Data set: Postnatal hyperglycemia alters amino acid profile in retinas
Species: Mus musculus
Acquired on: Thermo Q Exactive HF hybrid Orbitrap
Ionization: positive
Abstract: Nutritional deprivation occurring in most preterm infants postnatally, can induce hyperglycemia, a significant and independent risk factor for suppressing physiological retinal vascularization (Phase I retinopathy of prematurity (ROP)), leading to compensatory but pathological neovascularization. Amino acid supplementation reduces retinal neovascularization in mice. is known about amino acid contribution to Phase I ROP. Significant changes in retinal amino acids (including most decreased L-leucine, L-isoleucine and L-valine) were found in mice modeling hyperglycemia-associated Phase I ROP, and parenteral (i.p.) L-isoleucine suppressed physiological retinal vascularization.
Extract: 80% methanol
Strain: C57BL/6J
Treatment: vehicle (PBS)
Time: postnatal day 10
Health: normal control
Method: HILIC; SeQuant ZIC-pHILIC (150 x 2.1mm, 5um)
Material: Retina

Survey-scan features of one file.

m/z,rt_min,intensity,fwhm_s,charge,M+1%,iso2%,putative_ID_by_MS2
262.103,12.80,1.2e6,11,1,9,-,
278.124,12.80,5.1e5,30,1,11,-,
241.031,12.87,1.0e6,16,1,5,12,Cystine; C6H12N2O4S2 [M+H]+
270.064,12.94,6.5e5,15,1,7,4,
437.134,13.03,2.4e6,15,1,15,3,
447.068,13.21,1.0e6,12,1,10,2,
422.036,13.40,4.4e5,15,1,9,3,
584.089,13.42,1.0e6,15,1,14,4,C15H28N3O17P2+
198.097,13.45,7.5e5,17,1,5,-,
268.102,13.45,6.4e5,12,1,8,-,
171.113,13.45,5.6e5,131,-,-,-,
223.074,13.49,7.2e5,14,1,5,4,
203.052,13.51,1.8e6,19,-,-,-,
244.079,13.51,5.4e5,19,-,-,-,
405.161,13.56,1.1e6,12,1,13,2,C15H25N4O9+
364.065,13.63,9.9e5,14,1,8,1,
291.129,13.65,2.1e6,12,1,9,1,C10H19N4O6+
334.124,13.65,4.5e5,11,1,10,-,
327.079,13.82,3.6e6,14,1,10,1,
350.155,13.82,3.0e6,14,1,14,1,
631.171,13.82,1.3e6,10,1,22,5,C22H32N4NaO16+
305.097,13.85,1.5e7,12,1,12,1,
148.060,13.85,2.3e6,13,1,4,-,
581.194,13.85,7.8e5,10,1,23,5,
277.103,13.87,2.9e7,16,1,11,1,.gamma.-Glutamyl-L-glutamic Acid; C10H16N2O7 [M+H]+
299.085,13.87,9.4e5,16,1,9,1,
427.095,13.92,4.0e6,15,1,12,7,
449.077,13.96,6.9e5,17,1,12,7,
104.071,14.05,6.8e5,8,-,-,-,
142.948,14.14,4.4e5,23,-,-,-,
104.088,14.16,6.0e5,11,-,-,-,
74.097,14.27,3.2e6,33,1,3,-,
710.078,14.30,4.3e5,27,-,-,-,
104.126,14.32,3.5e6,7,-,-,-,
709.935,14.32,4.4e5,35,-,-,-,
104.088,14.37,3.8e6,7,-,-,-,
105.104,14.39,9.9e5,11,-,-,-,
104.089,14.41,2.4e6,8,1,14,-,
104.088,14.43,5.1e6,7,1,6,-,
242.641,14.43,1.9e6,20,2,25,-,
105.110,14.46,2.5e7,23,1,0,-,
104.107,14.48,4.2e8,23,1,0,-,
613.159,14.50,2.7e6,13,1,22,7,
635.141,14.50,4.4e5,13,1,26,14,
104.088,14.53,4.5e6,7,-,-,-,
304.161,14.53,5.0e5,12,-,-,-,
104.127,14.55,4.4e6,14,1,6,-,
307.083,14.57,1.7e6,12,-,-,-,
263.087,14.57,4.5e5,12,1,13,-,
104.088,14.59,3.7e6,12,1,6,-,
126.103,14.63,6.8e5,37,-,-,-,
104.088,14.68,2.3e6,8,-,-,-,
104.127,14.79,5.3e5,11,-,-,-,
104.126,14.85,5.4e5,5,-,-,-,
131.118,14.92,6.4e5,23,1,4,-,
142.938,14.94,5.5e5,24,-,-,-,
215.016,15.10,1.3e6,18,1,5,1,
104.071,15.24,6.4e5,300,-,-,-,
156.077,15.31,1.0e6,80,1,6,-,histidine; C6H9N3O2 [M+H]+
177.087,15.98,4.9e5,22,1,5,-,
175.144,16.00,3.6e6,21,1,9,-,N6;N6-Dimethyllysine; C8H18N2O2 [M+H]+
203.150,16.16,7.5e6,24,1,9,-,C8H19N4O2+
86.097,16.65,4.8e6,34,1,6,-,
128.954,16.67,8.0e5,86,-,-,-,
298.187,16.76,4.7e5,20,1,12,-,
383.129,16.95,1.9e6,11,1,13,2,
190.163,16.95,5.9e5,19,-,-,-,
322.077,17.03,2.4e7,14,1,12,2,
189.160,17.03,6.8e6,19,-,-,-,
212.095,17.03,5.6e6,25,1,6,1,
665.128,17.03,5.5e6,13,1,23,6,
367.134,17.03,4.6e6,14,1,13,2,
304.066,17.03,1.1e6,13,1,10,2,C11H14NO9+
660.173,17.03,5.0e5,11,1,24,8,
171.113,17.03,4.7e5,252,-,-,-,
339.103,17.03,4.5e5,13,1,11,-,
344.058,17.05,1.2e7,17,1,12,2,C11H15NNaO10+
360.032,17.05,6.1e5,17,1,12,7,
100.113,17.11,2.8e6,48,-,-,-,
366.040,17.11,5.2e5,25,-,-,-,
116.071,17.59,2.4e6,28,1,5,-,
133.097,17.62,4.3e6,28,1,5,-,
115.087,17.62,5.4e5,26,1,4,-,
189.135,17.99,7.3e5,22,1,5,-,
161.128,18.13,2.8e6,24,1,6,-,N-Methyllysine; C7H16N2O2 [M+H]+
137.071,18.26,4.3e6,29,1,7,-,
123.594,18.36,8.2e5,21,-,-,-,
246.181,18.38,1.1e7,22,1,12,-,
128.954,18.40,1.0e6,110,1,1,-,
147.113,19.19,3.2e7,25,1,7,-,
130.086,19.19,7.6e6,25,1,6,-,
169.095,19.19,2.5e6,27,-,-,-,
84.081,19.19,2.5e6,27,1,5,-,
155.127,19.21,2.8e6,23,-,-,-,
191.077,19.21,9.7e5,31,-,-,-,
191.102,19.21,7.4e5,22,1,6,-,
358.200,19.21,6.5e5,25,1,13,4,
137.103,19.25,4.8e5,22,-,-,-,
175.119,20.17,4.2e7,32,1,7,-,
197.101,20.17,7.6e5,24,1,5,-,
176.116,20.17,5.5e5,31,1,5,-,
185.127,20.19,9.8e6,31,1,0,-,
184.124,20.19,4.2e5,28,-,-,-,
139.018,20.41,7.8e5,552,-,-,-,
189.134,20.62,2.8e6,25,1,6,-,Homoarginine; C7H16N4O2 [M+H]+
208.938,24.53,6.1e5,20,-,-,-,
128.953,24.55,4.8e7,25,1,1,1,
168.946,24.55,1.0e7,22,1,1,1,
234.917,24.55,5.9e6,20,1,2,1,
296.918,24.55,2.4e6,20,1,3,2,
274.910,24.55,2.3e6,20,-,-,-,
106.972,24.55,2.1e6,28,1,1,-,
318.900,24.55,1.5e6,20,1,3,2,
380.900,24.55,1.2e6,20,1,5,3,
274.936,24.55,1.2e6,22,1,3,2,
358.918,24.55,1.0e6,20,1,4,2,
105.043,24.55,9.1e5,29,-,-,-,
340.882,24.55,8.0e5,20,1,3,2,
526.883,24.55,7.2e5,20,1,7,4,
212.935,24.55,7.0e5,20,1,3,-,
128.927,24.63,4.5e5,19,-,-,-,
184.920,24.92,5.2e5,13,-,-,-,
144.927,24.94,2.6e6,16,1,1,6,
78.956,25.04,1.5e6,33,-,-,-,
160.901,25.25,3.4e6,42,1,1,13,
216.868,25.28,4.7e5,37,-,-,-,
176.875,25.38,3.4e7,26,1,1,23,
94.930,25.38,2.8e7,28,-,-,-,
96.928,25.38,4.5e6,28,-,-,-,
276.831,25.38,2.4e6,23,-,-,-,
338.832,25.38,1.8e6,23,1,3,27,
232.841,25.38,1.8e6,23,1,1,25,
376.787,25.38,1.5e6,20,1,3,31,
250.051,25.38,1.0e6,50,1,6,-,
438.788,25.38,8.9e5,20,1,5,34,
278.829,25.38,6.0e5,23,1,2,10,
180.871,25.38,5.4e5,23,-,-,-,
476.744,25.38,5.0e5,21,1,6,46,
238.875,25.38,4.6e5,23,-,-,-,
538.744,25.38,4.4e5,20,1,6,43,
138.919,25.40,1.9e6,28,-,-,-,
314.787,25.40,1.5e6,21,1,2,33,
79.990,25.42,9.0e5,28,-,-,-,
144.928,26.13,1.0e6,39,-,-,-,
